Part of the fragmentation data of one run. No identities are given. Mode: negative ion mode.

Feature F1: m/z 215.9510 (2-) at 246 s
125.872; 100
157.863; 31
126.880; 8
219.079; 5
172.993; 4
170.870; 3
122.893; 3
60.568; 2
62.454; 2
209.021; 1
130.578; 1
184.860; 1
61.987; 1
162.638; 1
87.837; 1
217.576; 1
54.684; 1
71.425; 1

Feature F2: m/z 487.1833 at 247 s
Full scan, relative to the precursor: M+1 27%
160.842; 100
259.107; 43
487.183; 28
73.040; 25
158.846; 6
60.922; 4
125.872; 4
259.135; 3
289.297; 3
126.880; 3
426.981; 2
173.057; 2
85.040; 2
262.907; 2
453.110; 2

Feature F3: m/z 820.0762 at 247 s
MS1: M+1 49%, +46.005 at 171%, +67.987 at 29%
217.035; 100
820.073; 80
489.344; 15
301.703; 13
623.327; 13
115.935; 11
63.929; 11
60.886; 11
74.931; 10

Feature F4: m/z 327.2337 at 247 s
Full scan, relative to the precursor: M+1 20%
327.231; 100
283.243; 49
59.013; 29
307.001; 29
286.992; 12
229.196; 12
309.244; 6
278.986; 5
121.101; 4
258.997; 4
133.100; 4
83.049; 4
175.148; 3
135.117; 3
163.148; 3
107.085; 3
308.002; 3
147.861; 3

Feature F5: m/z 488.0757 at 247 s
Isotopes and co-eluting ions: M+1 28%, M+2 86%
160.842; 100
488.076; 21
215.096; 5
125.872; 3
73.040; 2
453.108; 2
259.108; 2
126.880; 2
215.070; 1

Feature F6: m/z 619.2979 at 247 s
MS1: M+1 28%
619.297; 100
351.174; 53
215.067; 45
78.958; 43
267.117; 20
215.094; 18
60.917; 7
60.913; 7
205.159; 6
88.005; 4
187.966; 4
55.910; 3

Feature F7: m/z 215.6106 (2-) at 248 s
125.873; 100
157.863; 30
194.987; 10
126.880; 9
219.111; 7
166.993; 6
182.860; 5
170.870; 4
153.128; 3
122.893; 3
128.995; 3
159.043; 3
195.006; 3
60.569; 2
197.119; 2
59.013; 2
164.996; 2
116.995; 2

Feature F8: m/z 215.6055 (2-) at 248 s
125.872; 100
157.862; 27
194.987; 10
126.880; 9
166.992; 7
197.118; 4
195.006; 3
128.995; 3
170.871; 3
159.043; 3
60.789; 3
182.860; 2
116.995; 2
127.870; 2
198.821; 2
59.896; 2
153.128; 1
67.413; 1

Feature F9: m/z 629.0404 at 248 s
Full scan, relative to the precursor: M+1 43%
629.040; 100
160.841; 3
609.027; 2
489.786; 2
109.133; 2
341.361; 2
94.938; 1

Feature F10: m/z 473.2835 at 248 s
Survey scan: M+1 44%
473.284; 100
162.893; 9
205.159; 4
144.871; 4
301.706; 3
452.987; 3
57.089; 2
162.838; 2
412.986; 2
149.858; 2
380.801; 2
146.869; 2
55.902; 2

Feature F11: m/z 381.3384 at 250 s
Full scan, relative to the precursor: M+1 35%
381.338; 100
96.959; 7
340.989; 5
154.053; 5
208.076; 4
240.066; 4
360.993; 3
301.706; 2
60.921; 2
320.994; 2
337.312; 1
55.047; 1
300.990; 1
292.984; 1

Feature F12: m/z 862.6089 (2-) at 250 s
215.951; 100
213.014; 32
60.744; 24
215.925; 23
435.017; 13
668.614; 12
794.245; 12
62.309; 11
119.827; 11
72.237; 11
70.407; 11
137.305; 11
147.881; 10
70.203; 10
247.469; 10
131.394; 10
347.011; 10
116.767; 9

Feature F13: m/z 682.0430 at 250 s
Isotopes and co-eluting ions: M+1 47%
453.033; 100
682.046; 53
213.014; 48
143.010; 20
60.916; 11
78.958; 9
239.010; 9
650.052; 8
60.919; 7
229.009; 7
92.995; 6
179.137; 5
346.890; 5
277.839; 5
61.988; 5
381.880; 5
136.907; 5
333.089; 4

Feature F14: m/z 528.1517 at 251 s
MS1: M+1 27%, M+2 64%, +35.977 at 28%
455.122; 100
125.872; 61
126.880; 34
157.863; 15
141.867; 11
168.891; 7
216.105; 6
155.883; 6
216.079; 3
528.151; 3
159.878; 3
197.893; 2
183.879; 1
304.980; 1
400.420; 1
261.053; 1
160.842; 1

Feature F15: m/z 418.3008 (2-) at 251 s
418.300; 100
215.563; 7
215.536; 6
162.839; 5
79.956; 3
106.980; 3
124.007; 3
60.797; 2
378.982; 2
399.000; 2
122.893; 1
148.908; 1
165.923; 1
58.272; 1
310.737; 1
73.180; 1
398.012; 1
126.360; 1

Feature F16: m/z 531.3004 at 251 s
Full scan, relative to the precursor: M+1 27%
458.122; 100
531.300; 89
127.870; 65
128.877; 31
459.117; 18
159.860; 16
218.959; 15
143.865; 13
457.121; 13
218.934; 12
129.867; 11
135.030; 9
157.881; 7
170.888; 6
173.097; 5
96.959; 5
129.021; 5

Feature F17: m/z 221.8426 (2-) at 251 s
221.842; 100
162.839; 34
203.832; 2
176.837; 2
218.944; 1
154.992; 1
202.887; 1
186.873; 1
204.884; 1
203.876; 1
194.042; 1
201.880; 1
145.898; 1
127.869; 1
219.845; 1
60.572; 1
200.997; 1

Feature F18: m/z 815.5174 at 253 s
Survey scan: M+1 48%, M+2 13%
215.754; 100
815.515; 99
301.218; 95
257.227; 30
513.290; 22
296.730; 15
117.010; 15
229.816; 15
361.718; 15
245.309; 14

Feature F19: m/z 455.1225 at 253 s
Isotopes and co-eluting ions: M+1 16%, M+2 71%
455.120; 100
126.880; 78
125.873; 36
128.877; 20
216.017; 16
127.870; 10
157.863; 7
139.888; 6
183.879; 6
216.042; 4
437.365; 4
421.369; 3
414.988; 3
395.354; 3
394.995; 3
141.868; 2
186.854; 2
349.308; 2

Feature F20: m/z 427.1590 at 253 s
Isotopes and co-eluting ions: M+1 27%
99.925; 100
215.960; 88
115.920; 72
100.933; 57
116.928; 43
80.964; 35
406.960; 21
386.989; 14
79.956; 13
160.841; 10
427.157; 10

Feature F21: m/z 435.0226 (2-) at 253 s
435.023; 100
215.957; 6
415.023; 3
327.005; 3
347.012; 2
395.007; 2
60.740; 2
215.932; 1
374.990; 1
367.023; 1
152.994; 1
307.000; 1
239.384; 1
384.883; 1
151.285; 1
129.866; 1
351.845; 1
94.747; 1

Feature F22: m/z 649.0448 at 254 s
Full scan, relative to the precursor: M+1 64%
649.046; 100
435.023; 20
215.981; 13
216.008; 5
629.034; 3
213.014; 2
387.022; 2
421.675; 1
110.993; 1

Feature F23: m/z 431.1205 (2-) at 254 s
431.121; 100
231.075; 89
199.038; 64
215.248; 50
126.880; 46
173.058; 41
125.873; 28
411.002; 16
390.993; 14
60.860; 9
171.056; 6
125.096; 5
57.008; 5
214.047; 4
370.999; 4
187.097; 4
118.826; 4
54.685; 3

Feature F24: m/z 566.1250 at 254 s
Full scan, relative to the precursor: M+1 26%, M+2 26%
457.118; 100
215.242; 91
215.269; 70
455.123; 52
127.870; 46
128.877; 25
125.873; 23
143.865; 21
301.705; 20
126.881; 19
281.249; 14
228.184; 13
157.864; 13
134.893; 11
51.991; 10

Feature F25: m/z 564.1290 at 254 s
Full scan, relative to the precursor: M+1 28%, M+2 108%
455.123; 100
125.872; 66
219.018; 33
126.880; 27
141.868; 13
160.841; 12
528.152; 12
157.863; 11
155.883; 11
369.297; 9
510.658; 8
153.903; 8
166.120; 8

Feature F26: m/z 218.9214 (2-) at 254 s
160.842; 100
174.989; 26
198.999; 21
178.993; 15
198.981; 15
201.834; 12
170.987; 10
190.992; 9
129.867; 8
202.887; 8
175.036; 7
201.879; 7
132.990; 6
60.570; 6
154.992; 5
184.876; 4
166.866; 4
152.995; 4

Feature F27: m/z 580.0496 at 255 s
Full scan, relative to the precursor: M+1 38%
580.050; 100
367.036; 9
218.990; 3
491.046; 2
559.034; 2
219.016; 2
560.044; 2
189.196; 1
138.128; 1

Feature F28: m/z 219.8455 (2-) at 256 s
219.845; 100
160.842; 24
201.835; 2
202.887; 2
129.866; 1
184.877; 1
201.880; 1
125.872; 1
159.893; 1
166.866; 1

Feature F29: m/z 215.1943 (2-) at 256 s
125.872; 100
157.862; 28
194.987; 22
166.992; 14
182.859; 14
219.122; 10
128.995; 8
126.880; 6
195.007; 5
116.995; 5
170.871; 5
60.568; 5
197.118; 5
159.042; 4
122.893; 4
153.127; 3
171.102; 3
61.987; 2

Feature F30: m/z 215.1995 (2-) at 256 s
125.872; 100
157.862; 28
194.987; 26
182.859; 15
166.992; 13
126.880; 7
128.995; 6
195.007; 5
60.801; 5
153.128; 5
159.042; 4
197.118; 4
171.102; 3
122.893; 3
170.871; 3
175.002; 3
116.995; 3
61.987; 3

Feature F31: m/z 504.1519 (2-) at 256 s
431.122; 100
125.872; 54
215.517; 28
126.880; 26
141.868; 13
157.862; 12
168.891; 8
215.491; 5
155.883; 5
60.799; 5
301.663; 4
504.146; 4
395.100; 3
529.605; 3
159.723; 3
60.802; 3
55.911; 3
127.870; 3

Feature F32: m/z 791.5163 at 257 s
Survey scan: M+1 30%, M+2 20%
277.217; 100
791.513; 51
702.427; 12
60.920; 11
513.291; 9
277.250; 7
307.100; 5

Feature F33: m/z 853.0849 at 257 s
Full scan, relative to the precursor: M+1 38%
853.088; 100
702.504; 53
60.917; 37
60.925; 31
60.921; 28
63.002; 21
76.013; 20

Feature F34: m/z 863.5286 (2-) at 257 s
215.794; 100
435.020; 31
215.768; 20
650.047; 18
213.013; 16
580.041; 14
347.008; 13
682.044; 13
775.427; 12
387.021; 12
537.445; 11
246.115; 11
145.613; 10

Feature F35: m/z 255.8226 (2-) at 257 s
219.845; 100
218.166; 2
201.835; 2
217.850; 2
255.823; 1

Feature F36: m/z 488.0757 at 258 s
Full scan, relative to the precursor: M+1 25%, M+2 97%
160.842; 100
488.076; 20
215.081; 5
453.105; 3
125.872; 3
126.880; 1

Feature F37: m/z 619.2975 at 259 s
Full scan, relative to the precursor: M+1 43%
619.297; 100
351.174; 54
78.958; 46
267.116; 17
205.160; 9
60.923; 6
285.127; 4
162.839; 4
145.006; 4
413.128; 3
351.124; 3
160.840; 2
333.165; 2
351.909; 2
327.298; 2
207.123; 2
249.307; 2

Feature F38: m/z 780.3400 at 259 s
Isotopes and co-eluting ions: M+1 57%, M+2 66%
453.107; 100
126.880; 48
780.333; 43
125.872; 31
60.921; 25
702.867; 18
191.904; 10
142.008; 8
57.958; 8

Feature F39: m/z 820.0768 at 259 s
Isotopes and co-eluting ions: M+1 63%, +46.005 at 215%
820.074; 100
60.919; 40
702.920; 31
704.376; 19
612.470; 19
268.896; 17
273.947; 17
298.245; 16
179.193; 16
118.990; 16
65.085; 15

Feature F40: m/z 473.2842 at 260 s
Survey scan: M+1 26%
473.284; 100
162.893; 17
144.871; 5
146.868; 4
125.873; 3
205.160; 3
432.982; 3
457.254; 2
143.865; 2
160.842; 2
162.838; 2
284.823; 2
139.087; 2
434.015; 2

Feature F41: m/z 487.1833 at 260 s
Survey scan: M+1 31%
160.842; 100
259.107; 9
73.040; 6
158.846; 6
487.182; 5
215.057; 4
215.083; 3
453.105; 3
125.872; 3
126.880; 2
158.951; 2

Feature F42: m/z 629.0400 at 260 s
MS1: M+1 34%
629.040; 100
218.141; 11
609.029; 2
585.485; 2
255.716; 2
215.788; 2
210.037; 2
113.920; 2
121.970; 2
88.928; 2
106.982; 2
83.998; 2

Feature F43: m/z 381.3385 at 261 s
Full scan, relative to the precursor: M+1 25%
381.338; 100
96.959; 2
340.988; 1
208.075; 1
360.997; 1
154.053; 1
240.066; 1
320.995; 1
126.880; 1

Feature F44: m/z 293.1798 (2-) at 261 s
293.180; 100
96.959; 50
272.998; 4
252.987; 3
60.920; 2
193.160; 1
242.986; 1
178.992; 1
233.003; 1
133.673; 1
265.289; 1
139.523; 1
64.289; 1
106.867; 1
54.389; 1
69.640; 1
173.443; 1
99.308; 1

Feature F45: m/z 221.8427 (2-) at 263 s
221.843; 100
162.839; 23
215.756; 3
203.832; 2
176.837; 2
204.884; 1
154.992; 1
186.874; 1
184.876; 1
60.766; 1
127.869; 1
203.876; 1
202.888; 1
145.898; 1

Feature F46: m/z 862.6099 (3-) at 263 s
701.688; 100

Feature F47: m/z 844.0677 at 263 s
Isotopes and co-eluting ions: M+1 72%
60.918; 100
701.834; 62
141.047; 59
351.764; 53
70.959; 48
427.045; 48

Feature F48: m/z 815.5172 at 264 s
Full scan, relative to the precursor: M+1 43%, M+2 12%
815.513; 100
301.217; 90
513.288; 32
301.704; 27
60.921; 23
96.959; 21
257.228; 19
59.013; 13
105.941; 10
88.924; 10
204.087; 10

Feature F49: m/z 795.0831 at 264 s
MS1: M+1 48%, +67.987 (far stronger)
795.074; 100
711.961; 94
60.928; 76
277.218; 49
711.803; 34
109.126; 32
555.959; 32
155.030; 27
74.968; 24

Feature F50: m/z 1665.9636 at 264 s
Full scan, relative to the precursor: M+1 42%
217.390; 100
440.584; 15
138.150; 14

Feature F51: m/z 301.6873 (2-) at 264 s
216.429; 100
263.890; 32
240.991; 26
252.992; 23
60.697; 23
265.889; 16
214.993; 15
280.983; 12
79.914; 10
152.233; 10
81.026; 10
94.162; 10
286.863; 10
137.520; 9

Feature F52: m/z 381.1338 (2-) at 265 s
381.139; 100
216.414; 31
96.959; 24
340.983; 21
154.053; 15
126.881; 13
208.075; 13
360.995; 12
60.696; 9
240.066; 9
320.997; 7
300.990; 7

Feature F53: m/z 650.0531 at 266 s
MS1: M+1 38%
650.051; 100
215.978; 26
213.014; 19
216.005; 17
435.025; 14
436.027; 10
471.652; 4

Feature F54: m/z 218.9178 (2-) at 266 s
160.842; 100
174.989; 36
217.254; 31
201.835; 25
199.000; 23
178.992; 22
198.982; 16
129.866; 16
170.987; 16
175.037; 15
202.888; 10
60.641; 9
201.879; 9
190.993; 8
154.992; 8
184.876; 6
127.869; 6
152.995; 6

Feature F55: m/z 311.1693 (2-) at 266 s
311.169; 100
290.983; 10
215.969; 9
183.012; 9
215.942; 5
271.001; 3
60.741; 3
250.995; 2
244.985; 2
98.955; 2
293.213; 2
98.942; 2
59.557; 1
261.031; 1
191.040; 1
265.411; 1
167.395; 1
275.736; 1

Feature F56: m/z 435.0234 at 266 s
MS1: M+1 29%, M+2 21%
435.023; 100
215.937; 4
347.013; 3
215.964; 2
415.015; 2
395.004; 2
327.005; 2
367.017; 1
374.995; 1
233.007; 1
328.988; 1
152.995; 1
161.187; 1
149.046; 1
249.810; 1

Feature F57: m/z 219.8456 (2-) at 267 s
219.846; 100
160.842; 10
215.203; 2
202.887; 2
129.867; 2
201.880; 1
201.835; 1
184.877; 1
159.893; 1

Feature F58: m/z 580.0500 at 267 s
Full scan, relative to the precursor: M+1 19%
580.050; 100
367.036; 9
216.155; 8
560.044; 3
559.034; 2
511.051; 1
347.032; 1
125.872; 1
369.442; 1
82.874; 1
184.903; 1
491.048; 1
263.021; 1
412.852; 1
192.147; 1

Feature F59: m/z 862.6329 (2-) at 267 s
709.507; 100
60.926; 66
213.015; 66
709.366; 41
381.733; 36
419.611; 34
361.968; 33
616.500; 32
79.850; 31
60.929; 31
80.194; 30
82.771; 29
279.266; 28
93.662; 27
82.824; 26

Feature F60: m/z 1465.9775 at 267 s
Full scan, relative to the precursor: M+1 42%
301.710; 100
709.550; 91
709.669; 83
1462.078; 46

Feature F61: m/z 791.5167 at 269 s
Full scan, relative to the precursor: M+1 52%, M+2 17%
277.218; 100
791.516; 52
513.289; 8
96.959; 5
60.919; 4
60.923; 3
414.856; 3
607.416; 2
342.674; 2
163.105; 2
130.948; 2

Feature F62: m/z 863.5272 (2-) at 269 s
218.175; 100
435.017; 42
650.054; 23
1019.121; 20
367.021; 19
404.233; 18
602.237; 17
277.168; 17

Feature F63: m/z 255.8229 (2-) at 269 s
219.845; 100
217.850; 2
201.835; 2
255.822; 2
112.985; 1

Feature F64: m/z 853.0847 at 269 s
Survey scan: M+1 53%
853.088; 100
541.267; 22
451.541; 21
282.199; 21
609.285; 20
108.047; 19

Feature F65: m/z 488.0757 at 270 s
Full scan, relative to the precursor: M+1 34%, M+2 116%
160.842; 100
488.078; 19
215.244; 16
259.107; 8
73.040; 7
215.218; 5
429.104; 5
260.110; 3
125.873; 3
162.839; 3
126.880; 3
453.108; 3
364.012; 2
77.068; 1
142.073; 1

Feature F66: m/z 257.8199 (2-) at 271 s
221.843; 100
219.846; 45
215.065; 7
257.820; 2
203.833; 2

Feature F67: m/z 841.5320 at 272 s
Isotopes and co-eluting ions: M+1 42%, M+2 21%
215.824; 100
841.532; 61
327.233; 32
513.289; 11
301.708; 10
360.380; 9
331.348; 9
215.976; 8

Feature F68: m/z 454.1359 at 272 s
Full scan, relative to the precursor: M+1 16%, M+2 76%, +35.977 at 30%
381.106; 100
125.872; 46
126.880; 16
157.863; 10
141.867; 9
168.891; 8
155.883; 5
454.134; 5
219.033; 4
59.013; 3
159.877; 2
162.838; 2
395.351; 2
67.093; 1
382.110; 1
310.224; 1
396.357; 1
65.889; 1

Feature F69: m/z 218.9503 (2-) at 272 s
160.842; 100
174.990; 41
198.999; 27
201.835; 25
178.992; 22
198.982; 15
170.987; 13
190.992; 13
129.866; 13
175.038; 9
202.887; 9
184.877; 8
154.992; 8
132.990; 7
201.879; 7
159.893; 6
60.569; 6
127.869; 5

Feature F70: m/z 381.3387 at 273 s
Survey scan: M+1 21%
381.338; 100
126.880; 15
125.873; 6
96.959; 3
340.981; 2
360.998; 1
208.076; 1
240.066; 1
154.053; 1
157.862; 1
320.999; 1
321.318; 1
300.989; 1
255.232; 1

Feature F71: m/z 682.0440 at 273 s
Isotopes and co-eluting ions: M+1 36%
453.033; 100
682.043; 52
216.133; 44
213.014; 31
143.011; 22
650.057; 9
239.010; 6
92.995; 5
363.030; 5
647.026; 4

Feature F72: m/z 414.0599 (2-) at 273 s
160.842; 100
414.065; 30
379.091; 5
60.921; 3
394.004; 2
55.273; 1
55.270; 1
59.514; 1

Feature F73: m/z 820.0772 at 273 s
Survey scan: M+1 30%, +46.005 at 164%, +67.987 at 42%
820.075; 100
60.919; 40
701.488; 34
288.341; 17
215.060; 16
220.096; 15

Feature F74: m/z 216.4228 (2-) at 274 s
125.872; 100
157.863; 27
172.993; 25
145.026; 12
126.880; 8
156.895; 5
197.003; 5
60.792; 5
166.993; 4
170.871; 4
61.987; 3
184.858; 3
188.998; 3
80.916; 3
68.995; 3
189.016; 3
176.996; 3
133.044; 3

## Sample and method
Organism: Danio rerio
Acquired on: Thermo Q Exactive HF-X Orbitrap
Study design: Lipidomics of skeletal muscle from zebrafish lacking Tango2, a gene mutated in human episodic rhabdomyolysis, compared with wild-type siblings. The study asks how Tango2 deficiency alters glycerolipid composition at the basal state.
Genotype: wild type
Material: muscle
Time: 4 weeks
Method: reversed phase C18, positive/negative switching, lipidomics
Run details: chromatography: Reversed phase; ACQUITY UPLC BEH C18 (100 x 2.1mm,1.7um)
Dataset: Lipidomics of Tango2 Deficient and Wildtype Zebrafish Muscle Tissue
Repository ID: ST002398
